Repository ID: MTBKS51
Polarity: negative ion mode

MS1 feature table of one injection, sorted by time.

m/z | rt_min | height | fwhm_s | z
232.043 | 7.77 | 4.1e0 | 7 | -
137.010 | 7.79 | 4.2e1 | 16 | -
125.928 | 7.80 | 1.5e1 | 3 | -
206.979 | 7.81 | 3.1e1 | 4 | -
162.985 | 7.81 | 1.8e1 | 11 | -
218.868 | 7.81 | 1.4e1 | 6 | -
147.894 | 7.81 | 7.1e0 | 2 | -
183.023 | 7.82 | 1.4e1 | 4 | -
100.934 | 7.83 | 3.5e1 | 32 | -
146.937 | 7.83 | 2.3e1 | 8 | -
125.932 | 7.83 | 2.1e1 | 5 | -
144.924 | 7.84 | 2.9e1 | 3 | -
272.793 | 7.84 | 5.1e0 | 6 | -
206.973 | 7.86 | 3.5e1 | 10 | -
178.980 | 7.87 | 1.5e1 | 5 | -
134.985 | 7.87 | 1.3e1 | 4 | -
118.924 | 7.88 | 1.0e1 | 5 | -
134.897 | 7.89 | 7.1e0 | 5 | -
195.910 | 7.89 | 6.0e0 | 3 | -
101.946 | 7.91 | 7.9e0 | 4 | -
531.279 | 7.91 | 5.1e0 | 5 | -
143.987 | 7.92 | 6.0e0 | 10 | -
103.924 | 7.92 | 1.5e1 | 15 | -
190.927 | 7.92 | 1.0e1 | 5 | -
125.873 | 7.94 | 8.1e0 | 4 | -
262.860 | 7.96 | 1.1e1 | 4 | -
145.933 | 7.97 | 2.2e1 | 17 | -
183.020 | 7.97 | 8.1e0 | 3 | -
112.985 | 7.97 | 4.1e0 | 3 | -
126.933 | 7.97 | 4.1e0 | 6 | -
173.875 | 7.99 | 1.9e1 | 3 | -
564.104 | 7.99 | 1.2e1 | 3 | -
562.098 | 8.00 | 4.8e1 | 9 | -
146.937 | 8.00 | 2.1e1 | 4 | -
563.101 | 8.02 | 4.7e1 | 6 | -
114.935 | 8.03 | 1.2e1 | 5 | -
187.976 | 8.03 | 1.1e1 | 4 | -
144.928 | 8.05 | 2.2e1 | 7 | -
162.984 | 8.05 | 1.7e1 | 6 | -
125.878 | 8.05 | 1.0e1 | 3 | -
110.948 | 8.05 | 8.1e0 | 6 | -
200.852 | 8.05 | 5.1e0 | 4 | -
115.922 | 8.07 | 4.7e1 | 21 | -
217.860 | 8.08 | 1.1e1 | 5 | -
307.854 | 8.08 | 5.1e0 | 3 | -
101.945 | 8.08 | 1.2e1 | 6 | -
144.923 | 8.10 | 2.2e1 | 6 | -
145.931 | 8.10 | 1.7e1 | 5 | -
533.148 | 8.11 | 1.1e1 | 5 | -
180.965 | 8.13 | 5.1e0 | 8 | -
206.976 | 8.14 | 3.1e1 | 6 | -
135.898 | 8.14 | 8.1e0 | 4 | -
110.945 | 8.14 | 5.1e0 | 3 | -
563.102 | 8.14 | 2.6e1 | 4 | -
146.939 | 8.14 | 2.4e1 | 8 | -
101.939 | 8.14 | 1.3e1 | 6 | -
137.010 | 8.15 | 4.1e1 | 29 | -
100.936 | 8.16 | 2.9e1 | 11 | -
117.930 | 8.16 | 2.7e1 | 24 | -
144.927 | 8.16 | 2.3e1 | 4 | -
103.922 | 8.16 | 1.6e1 | 5 | -
118.932 | 8.16 | 1.0e1 | 5 | -
173.875 | 8.17 | 1.3e1 | 8 | -
198.873 | 8.17 | 6.1e0 | 3 | -
105.935 | 8.17 | 6.0e0 | 5 | -
145.929 | 8.18 | 1.6e1 | 6 | -
469.783 | 8.19 | 9.1e0 | 5 | -
216.858 | 8.19 | 6.1e0 | 7 | -
102.950 | 8.20 | 4.1e1 | 39 | -
125.874 | 8.20 | 7.1e0 | 4 | -
178.978 | 8.21 | 1.5e1 | 10 | -
134.990 | 8.21 | 1.2e1 | 6 | -
112.986 | 8.21 | 9.1e0 | 11 | -
190.871 | 8.21 | 4.1e0 | 4 | -
162.985 | 8.22 | 1.8e1 | 6 | -
172.873 | 8.22 | 1.0e1 | 6 | -
634.025 | 8.24 | 6.1e0 | 5 | -
103.922 | 8.25 | 1.7e1 | 3 | -
206.974 | 8.25 | 3.0e1 | 9 | -
262.860 | 8.27 | 1.4e1 | 9 | -
217.860 | 8.27 | 1.1e1 | 7 | -
104.929 | 8.27 | 6.1e0 | 3 | -
129.934 | 8.27 | 6.1e0 | 6 | -
110.952 | 8.27 | 4.5e0 | 4 | -
125.929 | 8.28 | 2.3e1 | 10 | -
126.937 | 8.28 | 9.1e0 | 3 | -
263.867 | 8.28 | 6.1e0 | 4 | -
127.938 | 8.29 | 8.1e0 | 3 | -
114.938 | 8.30 | 1.4e1 | 8 | -
469.786 | 8.30 | 8.1e0 | 5 | -
243.874 | 8.30 | 3.6e0 | 5 | -
101.945 | 8.31 | 1.3e1 | 3 | -
154.939 | 8.31 | 6.1e0 | 4 | -
167.879 | 8.31 | 5.1e0 | 6 | -
190.874 | 8.32 | 7.1e0 | 3 | -
378.786 | 8.33 | 6.1e0 | 4 | -
190.933 | 8.34 | 7.1e0 | 5 | -
101.928 | 8.35 | 1.0e1 | 4 | -
103.924 | 8.36 | 1.8e1 | 3 | -
262.866 | 8.36 | 1.4e1 | 4 | -
